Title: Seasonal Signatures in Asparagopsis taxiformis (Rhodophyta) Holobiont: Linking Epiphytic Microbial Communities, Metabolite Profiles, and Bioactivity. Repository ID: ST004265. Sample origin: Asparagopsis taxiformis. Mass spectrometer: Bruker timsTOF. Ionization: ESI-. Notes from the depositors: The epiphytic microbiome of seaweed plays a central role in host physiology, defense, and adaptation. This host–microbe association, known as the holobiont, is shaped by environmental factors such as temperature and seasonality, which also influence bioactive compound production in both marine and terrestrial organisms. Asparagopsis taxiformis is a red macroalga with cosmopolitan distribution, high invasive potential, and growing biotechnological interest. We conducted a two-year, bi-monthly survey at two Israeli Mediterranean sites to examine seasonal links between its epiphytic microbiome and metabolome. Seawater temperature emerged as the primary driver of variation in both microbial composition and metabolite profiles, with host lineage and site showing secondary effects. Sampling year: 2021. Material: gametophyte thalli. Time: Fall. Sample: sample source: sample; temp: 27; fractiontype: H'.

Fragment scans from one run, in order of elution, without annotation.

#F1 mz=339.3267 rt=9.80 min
++++ (over 50%): 339.326

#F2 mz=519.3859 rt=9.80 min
++++ (over 50%): 473.386
+++ (20 to 50%): 474.383
++ (5 to 20%): 475.391 475.372 457.350 161.099

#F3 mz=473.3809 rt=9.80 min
++++ (over 50%): 473.385
+++ (20 to 50%): 126.904

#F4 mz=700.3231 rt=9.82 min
++++ (over 50%): 312.291
+++ (20 to 50%): 641.573 476.276 313.292
++ (5 to 20%): 642.572 540.269 516.282 496.282 477.284 457.270 456.262 405.036 325.013 305.004
+ (up to 5%): 497.283

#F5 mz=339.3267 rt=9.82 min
++++ (over 50%): 339.327

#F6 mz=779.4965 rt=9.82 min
++++ (over 50%): 779.497
++ (5 to 20%): 126.904

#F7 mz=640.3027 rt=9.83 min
++++ (over 50%): 161.100

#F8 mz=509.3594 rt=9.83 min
++++ (over 50%): 126.904

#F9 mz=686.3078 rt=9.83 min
++++ (over 50%): 641.573 312.291
+++ (20 to 50%): 516.287 456.270
++ (5 to 20%): 642.582 540.272 497.289 496.267 313.292 118.994

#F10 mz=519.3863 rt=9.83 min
++++ (over 50%): 473.386
+++ (20 to 50%): 474.387
++ (5 to 20%): 475.389

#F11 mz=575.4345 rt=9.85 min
++++ (over 50%): 575.435 241.218
+++ (20 to 50%): 333.211
++ (5 to 20%): 242.218
+ (up to 5%): 509.263 365.159 334.205 158.818

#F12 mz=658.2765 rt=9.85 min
++++ (over 50%): 312.292

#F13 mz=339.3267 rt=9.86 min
++++ (over 50%): 339.327
++ (5 to 20%): 295.264

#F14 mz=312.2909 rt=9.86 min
++++ (over 50%): 267.111

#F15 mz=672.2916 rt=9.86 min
++++ (over 50%): 284.260
+++ (20 to 50%): 468.244 448.245 408.228 340.330 339.321 285.264 282.283 255.238

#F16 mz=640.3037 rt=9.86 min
++++ (over 50%): 162.103 161.099

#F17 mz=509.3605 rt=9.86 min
++++ (over 50%): 126.904

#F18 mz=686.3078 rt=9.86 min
++++ (over 50%): 312.293
+++ (20 to 50%): 641.575 496.277
++ (5 to 20%): 642.574 516.288 516.268 477.280 476.273 457.277 344.025 326.014 314.293

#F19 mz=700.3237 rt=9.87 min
++++ (over 50%): 312.291
+++ (20 to 50%): 313.295
++ (5 to 20%): 642.576 641.568 516.288 497.286 496.281 476.279 456.269 305.004
+ (up to 5%): 540.274 477.284 436.267 427.283 426.282 325.009 284.995 264.989

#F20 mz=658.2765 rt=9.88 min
++++ (over 50%): 312.291
+++ (20 to 50%): 611.337 488.258 284.257 126.903

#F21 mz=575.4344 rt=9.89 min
++++ (over 50%): 575.434 241.217
++ (5 to 20%): 333.210 242.222
+ (up to 5%): 511.250 434.112

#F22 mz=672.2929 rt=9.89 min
++++ (over 50%): 284.261
+++ (20 to 50%): 468.248 448.243
++ (5 to 20%): 611.330 535.341 488.259 449.250 340.323 339.328 285.265 282.280

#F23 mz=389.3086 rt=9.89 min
++++ (over 50%): 329.289

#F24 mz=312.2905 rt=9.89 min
++++ (over 50%): 312.290

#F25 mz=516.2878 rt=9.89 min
++++ (over 50%): 456.281 436.261 126.906

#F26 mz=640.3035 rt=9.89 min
++++ (over 50%): 312.296 161.099

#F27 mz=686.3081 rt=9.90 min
++++ (over 50%): 641.573 312.291
+++ (20 to 50%): 642.580 476.274
++ (5 to 20%): 641.537 529.265 516.289 496.284 456.271 313.297

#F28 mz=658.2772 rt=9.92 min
++++ (over 50%): 312.290 284.262 126.905
+++ (20 to 50%): 330.285

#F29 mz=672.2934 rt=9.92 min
++++ (over 50%): 284.259
+++ (20 to 50%): 488.257 285.263
++ (5 to 20%): 473.286 468.253 448.249 428.241 340.332 264.992

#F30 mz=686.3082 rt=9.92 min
++++ (over 50%): 312.292
+++ (20 to 50%): 641.570 516.287 496.284
++ (5 to 20%): 540.273 477.286 476.273 456.269 391.023 343.021 313.301 313.289

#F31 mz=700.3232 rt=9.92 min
++++ (over 50%): 312.291
+++ (20 to 50%): 641.573
++ (5 to 20%): 517.293 516.289 496.277 476.274 457.267 456.270 313.295 305.003 264.992
+ (up to 5%): 665.510 642.581 642.573 551.333 540.264 530.748 497.283 496.241 477.274 458.275 445.834 436.263 325.008 314.298 126.905

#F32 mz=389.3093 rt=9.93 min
++++ (over 50%): 110.007

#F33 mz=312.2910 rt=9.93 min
++++ (over 50%): 242.162

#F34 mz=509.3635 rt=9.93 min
++++ (over 50%): 364.177

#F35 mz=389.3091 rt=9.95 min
++++ (over 50%): 330.284 329.287

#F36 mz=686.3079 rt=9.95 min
++++ (over 50%): 312.291
+++ (20 to 50%): 641.573
++ (5 to 20%): 642.576 476.278 456.270 313.295 312.011 305.003 264.990 126.904

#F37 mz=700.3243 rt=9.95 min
++++ (over 50%): 312.291
+++ (20 to 50%): 641.570 313.295
++ (5 to 20%): 642.579 518.292 516.289 497.284 496.284 477.279 476.273 456.269 305.004 264.990
+ (up to 5%): 665.514 540.270 517.294 516.270 457.269 436.261 426.278 420.982 306.007

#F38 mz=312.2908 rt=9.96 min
++++ (over 50%): 126.903

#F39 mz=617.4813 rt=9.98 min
++++ (over 50%): 601.451 531.372 363.186
+++ (20 to 50%): 617.485 602.450 532.376 284.269 283.263
++ (5 to 20%): 533.377 365.183 364.193 364.181 285.273 283.245

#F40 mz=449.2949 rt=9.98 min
++++ (over 50%): 363.185
+++ (20 to 50%): 433.260 364.186
++ (5 to 20%): 434.265

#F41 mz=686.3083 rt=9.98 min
++++ (over 50%): 641.571 312.290
+++ (20 to 50%): 642.575 456.273 313.295
++ (5 to 20%): 565.226 540.278 497.289 496.282 477.280 476.272 456.258 391.013 340.323 329.288 162.983

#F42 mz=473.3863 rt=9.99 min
++++ (over 50%): 473.386

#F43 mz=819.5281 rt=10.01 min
++++ (over 50%): 819.530
++ (5 to 20%): 283.265

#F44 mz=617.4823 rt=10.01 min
++++ (over 50%): 601.452 531.373 363.184
+++ (20 to 50%): 617.482 602.447 364.184 284.269 283.265
++ (5 to 20%): 603.449 533.373 532.375 365.182 285.272

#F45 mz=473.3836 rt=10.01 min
++++ (over 50%): 473.389
+++ (20 to 50%): 473.281

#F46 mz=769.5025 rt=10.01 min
++++ (over 50%): 769.506 126.905
+++ (20 to 50%): 767.486
++ (5 to 20%): 303.229 255.231

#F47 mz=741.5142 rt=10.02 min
++++ (over 50%): 741.516
++ (5 to 20%): 696.475 677.446 255.234

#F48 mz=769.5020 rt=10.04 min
++++ (over 50%): 769.501 126.904
+++ (20 to 50%): 767.486
++ (5 to 20%): 337.131 303.241 255.235
+ (up to 5%): 439.226 303.233

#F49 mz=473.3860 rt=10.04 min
++++ (over 50%): 473.385
++ (5 to 20%): 219.088

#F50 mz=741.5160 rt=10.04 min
++++ (over 50%): 741.519
+++ (20 to 50%): 126.905
++ (5 to 20%): 679.448 677.447

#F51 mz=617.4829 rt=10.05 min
++++ (over 50%): 601.452 531.372 363.187
+++ (20 to 50%): 617.484 602.457 532.376
++ (5 to 20%): 603.442 533.369 364.188 144.988 126.905
